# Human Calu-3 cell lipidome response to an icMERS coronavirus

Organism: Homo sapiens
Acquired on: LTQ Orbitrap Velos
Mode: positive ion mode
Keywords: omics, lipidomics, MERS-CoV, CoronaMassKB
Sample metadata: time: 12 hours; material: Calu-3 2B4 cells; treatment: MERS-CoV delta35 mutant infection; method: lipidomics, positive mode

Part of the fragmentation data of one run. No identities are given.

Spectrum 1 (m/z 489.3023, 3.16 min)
# m/z (Th)  Abundance
320.1125  9
321.1145  7
375.1706  9
376.1748  65
377.1776  100
432.2369  10
433.2404  32
489.3012  4

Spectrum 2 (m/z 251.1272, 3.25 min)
# m/z (Th)  Abundance
123.0798  4
128.9533  13
149.0596  41
193.0832  11
205.1220  63
207.1467  6
233.1170  100
251.1240  64

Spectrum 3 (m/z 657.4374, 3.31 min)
# m/z (Th)  Abundance
171.1087  27
181.1133  5
239.2318  4
293.2354  7
297.1871  8
393.3052  5
397.2761  4
407.3499  10
427.3163  7
527.5908  5
528.4354  10
529.5590  4
544.2479  11
545.3259  10
563.4728  6
575.2260  4
583.4422  7
599.6384  13
600.4501  24
601.3658  100
602.5072  6
603.4547  6
625.6105  5
629.0107  6
635.9485  4
638.1033  4
639.6653  5
642.5219  5

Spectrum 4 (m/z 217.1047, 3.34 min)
# m/z (Th)  Abundance
98.0353  5
111.1316  21
145.0405  3
155.0357  63
157.0250  14
164.1713  6
170.0878  6
171.1091  6
172.0532  11
173.1075  58
185.0120  7
196.9434  4
199.1042  100
200.0755  43

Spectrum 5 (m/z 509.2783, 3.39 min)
# m/z (Th)  Abundance
162.9421  5
329.0068  31
346.1768  6
350.3132  8
366.4175  5
370.7495  10
377.3165  15
405.0883  5
425.0991  8
453.2760  71
464.9774  29
466.1133  5
477.0247  16
483.0209  5
483.7672  6
488.1452  20
489.0149  25
490.0894  31
491.0345  100
492.2561  21
492.9953  23
494.7589  7
500.3406  38

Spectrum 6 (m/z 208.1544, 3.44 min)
# m/z (Th)  Abundance
70.0310  7
88.0569  22
90.1053  3
92.9519  5
96.1173  10
126.1630  7
133.0578  4
145.9990  25
148.0698  28
149.0649  5
150.0413  58
166.1425  7
172.1198  4
180.0705  100
181.1690  5
190.1117  61
191.1759  15

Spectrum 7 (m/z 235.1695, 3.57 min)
# m/z (Th)  Abundance
96.9799  5
104.0229  3
109.0959  6
121.1015  3
123.8968  3
133.0495  5
137.0387  11
139.0264  6
157.0873  2
161.0801  2
163.0816  2
165.1757  4
173.2264  3
179.1397  28
180.1561  2
189.1351  2
192.9344  5
203.0563  2
207.1233  9
217.1229  61
218.1040  3
219.1021  5
235.1700  100

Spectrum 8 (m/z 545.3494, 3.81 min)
# m/z (Th)  Abundance
166.0548  14
237.1853  18
283.1650  23
287.6838  16
341.0762  28
343.0973  13
346.2520  13
351.2043  20
358.2842  32
375.2516  15
380.0157  17
389.0123  24
390.2505  20
395.4232  15
413.0946  13
415.2151  16
439.2584  18
457.9257  19
472.2667  20
479.8721  32
485.5597  21
487.5057  34
496.4307  22
500.9346  21
501.7824  25
527.2044  100
528.2257  57
545.3416  52

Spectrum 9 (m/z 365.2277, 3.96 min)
# m/z (Th)  Abundance
124.8845  52
141.8415  38
174.1499  100
233.9282  40
238.7285  48
241.0852  44
265.8745  44
319.6664  50

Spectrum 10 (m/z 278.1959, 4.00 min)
# m/z (Th)  Abundance
99.9830  6
101.1249  8
129.0659  18
137.0977  7
156.1145  3
161.1402  5
162.0913  5
181.2017  10
192.1366  11
196.1814  3
208.1645  6
215.1314  100
216.1521  4
219.2220  5
221.1586  12
222.2014  3
224.2167  5
232.1748  6
233.2101  7
235.1236  8
236.9263  4
243.2710  11
251.1454  4
252.0168  4
260.2208  47
261.2285  97
263.2260  9

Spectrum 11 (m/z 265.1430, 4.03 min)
# m/z (Th)  Abundance
95.0853  18
97.1013  11
109.1012  16
111.1172  11
115.0738  6
121.1008  13
123.1165  13
135.1169  10
149.0595  68
149.1323  8
163.1469  10
177.0908  7
191.9974  6
192.0061  6
206.1396  20
207.1236  26
219.1380  48
247.1318  53
247.2414  32
265.1404  100

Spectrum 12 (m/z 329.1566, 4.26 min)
# m/z (Th)  Abundance
123.0352  11
125.0220  3
136.9883  27
138.0220  4
139.0693  4
181.0630  18
182.9745  24
195.0435  24
197.0301  50
211.1447  4
239.1186  5
251.0812  7
253.1009  16
255.0969  100
269.1384  13
284.1124  3
311.2986  9

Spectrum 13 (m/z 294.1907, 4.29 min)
# m/z (Th)  Abundance
170.1178  12
181.0792  4
182.1573  3
184.1469  7
210.2010  6
220.1732  4
230.9520  10
241.2990  7
259.2818  15
276.2303  55
277.2163  100

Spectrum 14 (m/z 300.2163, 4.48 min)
# m/z (Th)  Abundance
110.1007  10
123.9661  6
139.9171  9
153.1729  6
169.1682  14
171.1106  15
178.0259  7
205.2480  6
207.9872  11
225.1901  14
234.2503  12
237.1681  27
239.2537  17
240.0685  5
241.1302  9
254.1329  17
255.1253  36
257.0036  13
264.0654  7
265.2440  6
266.3175  9
268.2921  19
270.1450  9
273.2298  9
282.1888  83
283.1255  100
284.1398  13
285.2659  29

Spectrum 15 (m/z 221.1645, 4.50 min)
# m/z (Th)  Abundance
109.1441  14
113.0770  5
119.1361  9
121.0978  5
123.0896  8
124.1523  4
125.0622  10
137.0328  11
142.9818  4
154.0258  3
161.1041  52
163.1968  26
164.9841  11
175.1660  21
176.8085  11
179.0610  16
180.0013  5
185.1006  11
189.1977  7
193.1876  10
194.2510  3
203.0900  100
204.1130  40

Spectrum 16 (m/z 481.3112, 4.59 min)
# m/z (Th)  Abundance
121.0961  4
123.0315  9
139.0748  4
155.1218  8
157.1171  27
181.0524  4
215.1826  6
223.1486  4
294.2938  4
295.2673  5
327.3025  4
351.2833  4
353.2900  4
368.4544  4
369.3391  35
371.8817  4
387.2655  52
397.4001  6
404.1364  4
405.2990  100
421.4164  11
423.3705  49
436.3435  7
437.2481  7
445.3832  8
462.7302  5
463.3599  29
472.3731  5

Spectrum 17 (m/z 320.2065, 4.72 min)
# m/z (Th)  Abundance
97.0768  5
99.0379  9
112.9749  5
122.9184  8
127.0617  5
130.9906  4
143.0453  6
163.0392  6
167.0177  10
182.1225  5
185.1693  7
227.0385  11
235.1168  6
245.1034  9
260.2910  4
261.0472  6
263.0165  7
264.0987  11
274.1866  6
275.2491  6
278.9042  4
284.2794  4
285.2118  29
288.1321  10
294.1971  4
302.2005  30
303.1714  100
304.1757  8

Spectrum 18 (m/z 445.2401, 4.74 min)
# m/z (Th)  Abundance
122.9908  6
137.0286  13
138.9789  3
181.0493  25
183.0822  4
195.0718  80
197.1384  6
235.2110  4
237.1667  10
239.1523  18
253.1524  58
255.1646  14
297.2527  6
299.1884  4
311.2099  50
313.1895  46
325.2755  6
327.1096  6
329.2897  3
341.1048  6
367.3626  6
371.2386  100
385.3421  57
387.3132  7
427.1992  8
428.4980  14
429.1854  57
436.8870  5

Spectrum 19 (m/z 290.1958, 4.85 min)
# m/z (Th)  Abundance
170.1502  6
171.0780  6
185.1079  5
216.2222  4
227.2387  6
237.1982  3
245.1638  5
255.1600  12
272.2184  17
273.2003  100
274.2011  5
290.1988  20

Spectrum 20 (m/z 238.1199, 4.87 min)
# m/z (Th)  Abundance
156.0566  100
157.0746  3
179.9935  29
203.0897  5
220.0969  11
221.0849  25

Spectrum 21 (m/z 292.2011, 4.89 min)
# m/z (Th)  Abundance
149.0653  4
152.1016  3
156.1203  5
170.1197  21
177.1164  5
180.1092  5
184.1488  4
185.1218  4
187.1266  3
191.8889  4
194.1818  5
198.2030  4
205.1255  5
209.0889  14
210.1272  5
223.1888  4
236.2477  4
239.2070  16
246.2776  4
257.2339  35
274.2794  75
275.1701  100
276.0644  7

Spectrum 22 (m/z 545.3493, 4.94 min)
# m/z (Th)  Abundance
215.1417  22
253.0606  32
284.9456  22
297.1283  55
321.1084  39
339.2029  21
353.3034  37
359.2778  21
384.2841  28
405.9728  22
413.1802  24
415.3277  26
424.1723  20
425.2366  42
447.3095  48
455.9654  52
457.9118  21
460.1631  33
462.2736  28
484.1388  44
485.1974  55
487.3176  38
501.2313  58
514.1035  22
527.2795  69
528.1018  100
536.3371  20
537.4016  32

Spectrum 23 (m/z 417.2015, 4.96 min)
# m/z (Th)  Abundance
137.9226  14
169.0294  12
174.8913  12
199.1170  13
203.1408  10
219.2156  15
225.0746  17
266.9753  10
269.1611  10
285.1463  26
297.2079  25
301.1154  10
302.3156  16
305.0033  14
319.1777  33
329.1592  36
331.3554  12
333.0848  9
353.3384  11
360.0501  22
363.1816  9
372.2571  22
375.2116  21
382.3738  23
385.3391  27
399.2731  100
400.3008  31
403.0731  21

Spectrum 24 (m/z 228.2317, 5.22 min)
# m/z (Th)  Abundance
175.1121  26
193.1458  51
210.1383  26
211.1342  100
211.8854  4

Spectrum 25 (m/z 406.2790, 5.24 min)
# m/z (Th)  Abundance
123.0403  5
167.0702  4
304.1094  100
305.1376  8
322.2128  6
325.2134  11
343.2119  16
348.2798  4
361.1560  21
388.3924  12
389.3612  9

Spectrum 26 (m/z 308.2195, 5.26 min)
# m/z (Th)  Abundance
170.0447  4
172.1596  29
210.2205  5
250.2367  3
255.2906  4
263.1477  5
264.1358  4
272.3288  6
273.2405  16
280.2542  4
290.2177  84
291.2253  100

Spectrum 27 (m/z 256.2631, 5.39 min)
# m/z (Th)  Abundance
74.0399  5
87.9947  3
138.1819  6
139.1017  5
143.0294  4
144.0476  5
145.0498  6
150.1808  3
156.1870  5
169.1178  6
170.1293  8
171.1418  5
173.0617  3
183.0984  5
194.0007  6
196.1465  24
197.9675  6
200.1375  4
211.1115  4
220.0829  8
221.1537  12
229.0991  7
235.0977  5
238.1913  65
239.1036  100
240.2268  59
241.1575  13

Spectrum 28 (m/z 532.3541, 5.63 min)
# m/z (Th)  Abundance
319.1087  5
375.1714  100
431.2337  78
487.2964  30
532.3523  6

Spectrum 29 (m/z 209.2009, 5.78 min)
# m/z (Th)  Abundance
87.1059  4
99.0845  5
113.0912  4
123.0267  58
125.0946  4
133.1267  7
134.9802  10
137.1556  4
149.0650  62
153.1324  10
163.1788  13
165.1838  7
167.1351  9
168.1008  3
173.1757  8
181.2227  7
191.1270  100
192.1487  8

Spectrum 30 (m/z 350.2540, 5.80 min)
# m/z (Th)  Abundance
194.1604  10
195.2287  4
209.1263  4
220.1696  27
224.2189  28
250.1728  5
254.1327  4
266.2151  4
269.2956  4
287.2588  11
292.1859  40
293.2873  6
296.3285  4
315.3414  13
320.1554  5
332.3212  100
333.2545  37
334.3441  4

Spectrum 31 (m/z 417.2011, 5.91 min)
# m/z (Th)  Abundance
123.0915  13
153.1543  8
177.0971  12
179.1492  8
187.1255  7
211.0628  9
218.9914  7
223.1660  12
297.3194  8
327.0699  11
329.0023  23
329.9424  15
332.9615  9
335.1122  7
341.2459  7
344.2516  7
354.3145  7
357.2500  43
359.3026  15
372.2100  75
373.2052  10
380.1892  7
381.4297  8
383.3367  7
386.1641  10
399.3017  100
400.3353  17
409.2378  25

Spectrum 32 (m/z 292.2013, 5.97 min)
# m/z (Th)  Abundance
156.0614  5
159.0837  4
163.1122  6
170.0648  20
180.0670  9
184.1033  4
194.2025  4
208.1622  5
209.1464  5
215.1289  4
222.2209  4
229.0988  3
239.2015  10
257.1697  41
274.1479  52
275.1630  100

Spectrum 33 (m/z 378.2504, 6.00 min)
# m/z (Th)  Abundance
292.2013  48
304.1995  3
332.2347  5
360.2274  100

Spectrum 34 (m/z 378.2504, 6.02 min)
# m/z (Th)  Abundance
262.1821  4
292.1981  100
304.2148  6
315.2268  5
320.3373  5
333.2577  4
360.2646  99
361.2830  13

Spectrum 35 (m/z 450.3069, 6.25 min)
# m/z (Th)  Abundance
292.2234  4
365.0739  4
387.2880  7
391.3182  5
392.3446  33
393.2719  24
394.1399  100
395.1185  7
405.3889  4
432.3347  11
433.3915  8
444.4330  4

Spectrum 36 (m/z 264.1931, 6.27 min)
# m/z (Th)  Abundance
125.1539  3
137.1519  3
139.0455  3
142.1368  3
149.1659  10
150.0323  6
163.1784  6
165.1342  3
166.1511  8
170.1584  5
190.2069  3
191.1309  3
201.1828  6
204.2278  3
206.1507  3
207.2160  8
209.1775  3
218.2016  4
219.1568  5
222.1648  4
229.2364  10
232.2152  6
233.1990  6
236.2465  6
246.0965  52
247.2325  100
248.2176  5

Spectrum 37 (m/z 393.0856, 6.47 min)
# m/z (Th)  Abundance
292.1866  12
293.1827  38
337.0403  100
348.2533  16
375.2780  4

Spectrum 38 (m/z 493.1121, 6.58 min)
# m/z (Th)  Abundance
102.1272  21
141.8549  3
176.0376  4
176.1053  4
224.9901  5
281.2719  3
437.1484  3
493.1118  100

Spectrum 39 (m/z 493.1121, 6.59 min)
# m/z (Th)  Abundance
215.9104  6
279.0606  7
281.1918  9
293.3634  12
335.1956  10
359.1677  10
363.2275  19
388.3609  23
392.4103  33
393.3075  38
394.3036  8
395.1791  6
408.2379  21
410.9005  7
421.2231  12
424.0445  7
430.2958  10
432.1049  7
433.2548  22
435.1646  8
447.5460  12
448.7610  13
458.3450  8
460.4140  7
461.4688  11
475.4206  100
476.3100  28
484.4661  17

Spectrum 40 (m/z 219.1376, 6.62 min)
# m/z (Th)  Abundance
123.0882  4
131.0205  6
134.9981  22
145.0760  6
149.0290  34
161.0549  9
163.0633  6
173.0579  34
175.1441  12
177.1224  5
191.0391  41
192.1024  3
201.1216  100
202.1327  5
219.1411  80

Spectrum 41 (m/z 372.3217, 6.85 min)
# m/z (Th)  Abundance
180.1083  4
187.1266  4
216.0799  6
229.1048  4
240.0898  4
244.2053  4
257.1743  5
260.1856  15
283.2646  6
286.9327  6
288.1435  82
289.1608  19
290.2296  3
296.3418  10
309.2922  9
312.2561  9
313.2171  4
315.1741  8
326.2434  14
327.2343  100
328.2988  14
329.0459  7
334.2925  18
336.3692  8
337.1805  8
354.2617  52
355.2458  77
356.1929  21

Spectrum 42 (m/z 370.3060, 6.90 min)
# m/z (Th)  Abundance
125.8634  7
128.0906  6
128.9298  7
128.9537  9
131.0663  6
168.8194  6
195.0356  59
208.0282  7
228.0840  6
285.1038  11
328.0689  7
334.2345  100
354.9253  5

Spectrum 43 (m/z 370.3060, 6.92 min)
# m/z (Th)  Abundance
181.1407  4
183.0404  7
213.2277  4
239.1542  13
255.1529  5
269.2191  4
285.1640  9
286.1189  3
297.2825  3
307.2603  4
310.3184  3
311.2219  8
312.3070  15
325.2297  9
326.2174  100
327.1345  3
329.1054  8
332.2115  4
334.2663  65
335.3260  6
352.2686  48
353.2568  29
354.2534  8
355.1593  11

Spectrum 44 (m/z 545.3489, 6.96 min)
# m/z (Th)  Abundance
129.1224  29
223.1207  20
237.2227  34
255.1310  21
295.2430  34
313.2289  34
353.3013  42
355.2623  17
367.1450  28
371.4329  17
391.1808  20
413.5062  21
415.3893  33
425.4257  18
427.2012  18
429.3214  59
451.3153  33
458.3491  30
460.2820  18
461.6996  20
469.4148  41
471.3815  56
485.4173  77
500.3826  21
510.5622  25
527.4748  100
528.3712  34
537.5208  20

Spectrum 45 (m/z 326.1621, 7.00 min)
# m/z (Th)  Abundance
110.0275  1
165.1786  1
175.0826  1
196.9153  1
212.0825  1
225.0962  1
226.2841  1
236.0872  1
237.2331  1
238.1092  1
242.1549  1
243.1366  3
247.0084  1
251.0229  9
252.0206  1
266.1583  2
267.1674  3
268.1998  2
270.1888  1
281.2886  2
283.1576  1
284.2098  3
290.3473  2
291.1471  3
294.2550  2
308.2313  17
309.1895  14
326.1577  100

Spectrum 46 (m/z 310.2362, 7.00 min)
# m/z (Th)  Abundance
95.0854  1
109.1016  1
128.9534  2
133.1010  1
163.1115  1
229.1940  1
247.2050  2
250.1769  2
257.1898  2
265.2153  1
275.2002  16
292.2266  3
293.2108  20
310.2347  100

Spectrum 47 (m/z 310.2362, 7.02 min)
# m/z (Th)  Abundance
250.1544  4
265.2299  3
274.2040  5
275.2282  18
292.2230  100
293.2511  62

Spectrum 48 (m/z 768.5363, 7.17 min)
# m/z (Th)  Abundance
287.1956  19
293.2073  22
363.2966  22
454.7633  22
457.3693  20
465.3568  49
478.1849  23
505.3000  66
531.5397  19
538.0385  28
554.0504  31
610.1186  20
624.1472  19
629.2258  21
670.9640  75
680.2982  35
683.4495  45
684.4992  57
706.3790  29
708.4016  51
709.4879  30
710.4946  25
711.2589  35
732.4636  19
740.8923  31
750.2024  41
750.9407  100
751.9878  57

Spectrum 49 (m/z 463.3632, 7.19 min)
# m/z (Th)  Abundance
376.3230  100
405.3340  4
445.2613  16
446.2345  10

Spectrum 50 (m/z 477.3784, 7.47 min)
# m/z (Th)  Abundance
102.0411  100
376.2738  57
377.3428  20
378.3740  29
419.3784  4
459.3466  9
460.3627  8

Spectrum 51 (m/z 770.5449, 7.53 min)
# m/z (Th)  Abundance
284.3337  42
310.1428  35
323.3000  55
351.2974  29
387.2326  37
395.3886  64
440.2645  29
453.3571  62
465.3613  100
488.3552  42
494.1453  56
531.2150  58
585.4418  27
597.1970  71
612.5004  71
626.4802  33
671.7729  41
672.9732  92
686.0051  69
696.8730  29
698.8383  37
708.0282  33
710.2625  87
711.9607  57
724.8949  41
735.2629  62
752.5432  52
753.4985  27
